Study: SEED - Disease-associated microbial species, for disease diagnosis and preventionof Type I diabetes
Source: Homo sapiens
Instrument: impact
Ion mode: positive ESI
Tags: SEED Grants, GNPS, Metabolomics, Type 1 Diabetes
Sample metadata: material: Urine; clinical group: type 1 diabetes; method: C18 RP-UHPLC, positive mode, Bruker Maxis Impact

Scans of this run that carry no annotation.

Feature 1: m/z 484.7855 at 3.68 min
89.0589 100
133.0871 100
177.1143 38
301.0934 21
349.1845 29
393.2125 27
405.2091 26
428.8531 22
437.2351 29
481.2638 26

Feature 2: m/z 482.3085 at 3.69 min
89.0601 19
133.0870 32
153.0195 39
177.0563 50
178.0586 10
301.0986 11
303.0888 100
304.0915 29
305.0961 10
393.2136 9

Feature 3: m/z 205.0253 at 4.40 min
84.9595 100
98.9866 54
102.9707 34
116.9968 38
135.0078 20
144.9927 30
153.0164 9
163.0030 37
174.9863 8
181.0155 13

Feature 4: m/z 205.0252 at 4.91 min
84.9598 100
98.9863 60
102.9696 33
116.9970 41
120.9779 5
135.0076 34
144.9922 24
153.0179 14
163.0041 29
181.0168 12

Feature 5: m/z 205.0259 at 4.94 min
84.9598 100
98.9862 43
102.9687 12
116.9969 24
120.9815 8
135.0073 19
144.9929 17
153.0191 12
163.0024 16
181.0143 10

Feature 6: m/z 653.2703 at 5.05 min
205.0144 19
233.0079 42
251.0208 22
275.0190 28
293.0298 34
435.2154 27
453.2285 100
454.2302 23
477.2367 15
495.2517 19

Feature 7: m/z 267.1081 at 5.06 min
84.9593 57
98.9869 37
101.9864 5
116.9970 27
135.0099 15
144.9924 100
153.0207 6
163.0033 72
181.0144 39

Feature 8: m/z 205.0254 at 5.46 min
84.9591 100
98.9869 41
102.9694 21
116.9972 30
120.9817 5
135.0087 16
144.9928 27
153.0163 8
163.0043 18
181.0148 11

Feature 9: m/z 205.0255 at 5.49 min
84.9593 100
98.9866 39
102.9695 15
116.9975 20
120.9798 4
135.0073 19
144.9923 21
153.0186 11
163.0020 27
181.0143 6

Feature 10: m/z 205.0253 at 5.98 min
84.9597 100
98.9861 59
102.9709 14
116.9972 36
135.0081 26
144.9922 26
153.0196 6
163.0044 34
181.0139 11
197.0141 7

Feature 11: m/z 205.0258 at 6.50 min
84.9597 100
98.9866 52
101.9855 4
102.9707 25
116.9979 40
135.0079 23
144.9952 23
153.0196 5
163.0037 40
181.0151 10

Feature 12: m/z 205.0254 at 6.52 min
84.9594 100
98.9867 66
102.9702 25
116.9976 31
120.9823 6
135.0070 22
144.9921 27
153.0187 6
163.0033 37
181.0139 13

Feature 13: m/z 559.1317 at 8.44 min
220.9386 6
308.9078 4
559.1328 100

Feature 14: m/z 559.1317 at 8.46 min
226.9528 3
240.9156 5
288.9238 3
380.8222 2
559.1294 100

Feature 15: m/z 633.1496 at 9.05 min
158.9634 4
226.9532 16
337.1066 100
338.1078 20
633.1501 86

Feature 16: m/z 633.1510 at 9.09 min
158.9672 6
226.9530 14
322.8750 2
337.1064 100
338.1076 16
390.8535 2
633.1512 8

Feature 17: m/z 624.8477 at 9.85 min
158.9647 6
216.9256 7
226.9527 15
477.9866 4
540.0053 10
558.0161 4
621.4196 5
621.9559 5
622.0291 100
623.0306 15

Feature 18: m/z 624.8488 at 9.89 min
158.9635 4
216.9266 7
226.9537 19
331.9594 4
352.9004 4
540.0092 9
558.0124 4
621.4228 4
622.0298 100
623.0318 17

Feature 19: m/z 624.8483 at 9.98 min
158.9640 10
216.9229 14
226.9521 21
352.8992 5
477.9898 5
540.0046 10
558.0186 6
621.9397 5
622.0302 100
623.0322 14

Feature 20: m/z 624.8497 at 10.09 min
90.9774 6
149.0191 6
158.9649 17
216.9221 17
226.9534 20
475.9906 5
540.0067 10
621.4181 5
622.0285 100
623.0295 15

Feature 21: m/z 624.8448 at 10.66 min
90.9754 17
158.9646 25
216.9237 42
218.9200 10
226.9525 76
540.0062 15
558.0197 8
621.4164 8
622.0314 100
623.0332 18

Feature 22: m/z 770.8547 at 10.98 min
90.9762 5
158.9652 21
226.9523 100
227.9597 4
256.9673 4
265.9659 4
294.9381 3
309.9890 3
362.9290 23
430.9155 12

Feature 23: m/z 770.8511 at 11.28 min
90.9776 3
120.9877 3
158.9635 20
216.9212 3
226.9520 100
256.9622 3
265.9616 5
294.9398 8
362.9260 27
430.9126 14

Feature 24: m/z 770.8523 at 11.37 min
90.9765 6
129.9863 3
158.9635 14
226.9533 100
227.9567 3
256.9643 4
294.9389 6
362.9284 24
430.9187 13
498.9006 4

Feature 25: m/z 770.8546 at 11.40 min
90.9764 3
158.9656 14
226.9524 100
227.9607 4
256.9644 3
265.9653 4
294.9410 8
362.9259 18
430.9178 15
498.9034 3

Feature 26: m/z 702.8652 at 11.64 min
90.9766 7
158.9652 22
226.9526 100
227.9592 4
256.9675 2
265.9658 3
294.9393 5
362.9266 15
430.9127 3
644.0118 7

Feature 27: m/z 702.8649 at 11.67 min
90.9766 6
158.9648 21
226.9533 100
227.9552 5
256.9651 3
265.9631 3
294.9392 4
362.9269 16
430.9153 8
644.0054 4

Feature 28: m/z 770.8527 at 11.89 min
90.9771 3
158.9648 15
226.9529 100
227.9569 6
256.9621 3
265.9623 3
294.9417 8
362.9282 24
430.9175 11
498.9034 2

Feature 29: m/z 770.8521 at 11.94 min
90.9777 6
120.9889 4
158.9657 14
226.9526 100
227.9555 4
265.9660 3
294.9408 10
362.9254 24
430.9156 10
498.9013 4

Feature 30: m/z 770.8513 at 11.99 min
90.9761 8
158.9649 20
226.9523 100
227.9527 7
256.9613 3
265.9620 4
294.9410 10
362.9268 20
430.9149 15
498.8985 3

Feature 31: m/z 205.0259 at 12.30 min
84.9596 100
98.9870 50
102.9702 19
116.9972 31
120.9813 5
135.0083 21
144.9920 28
153.0206 7
163.0039 22
181.0151 11

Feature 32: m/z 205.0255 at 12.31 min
84.9596 100
98.9864 44
102.9697 18
116.9969 26
120.9814 5
135.0076 17
144.9932 23
153.0199 8
163.0033 23
181.0149 10

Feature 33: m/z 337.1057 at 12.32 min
84.9596 16
158.9289 27
176.9387 22
186.9248 16
194.9497 20
204.9350 18
214.9193 41
222.9447 23
232.9295 57
250.9401 100

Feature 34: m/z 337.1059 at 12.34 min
84.9591 15
158.9291 28
176.9397 25
186.9238 22
194.9498 19
204.9356 17
214.9188 43
222.9442 22
232.9292 69
250.9401 100

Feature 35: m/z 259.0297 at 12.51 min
163.0401 11
174.0019 10
180.9859 13
181.0525 22
198.9972 100
200.9934 31
217.0090 26
234.9527 49
236.9523 10
252.9619 14

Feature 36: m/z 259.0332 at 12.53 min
174.0024 11
174.9865 13
180.9883 11
181.0548 18
198.0133 8
199.0002 100
200.9954 22
217.0118 18
234.9542 41
252.9627 11
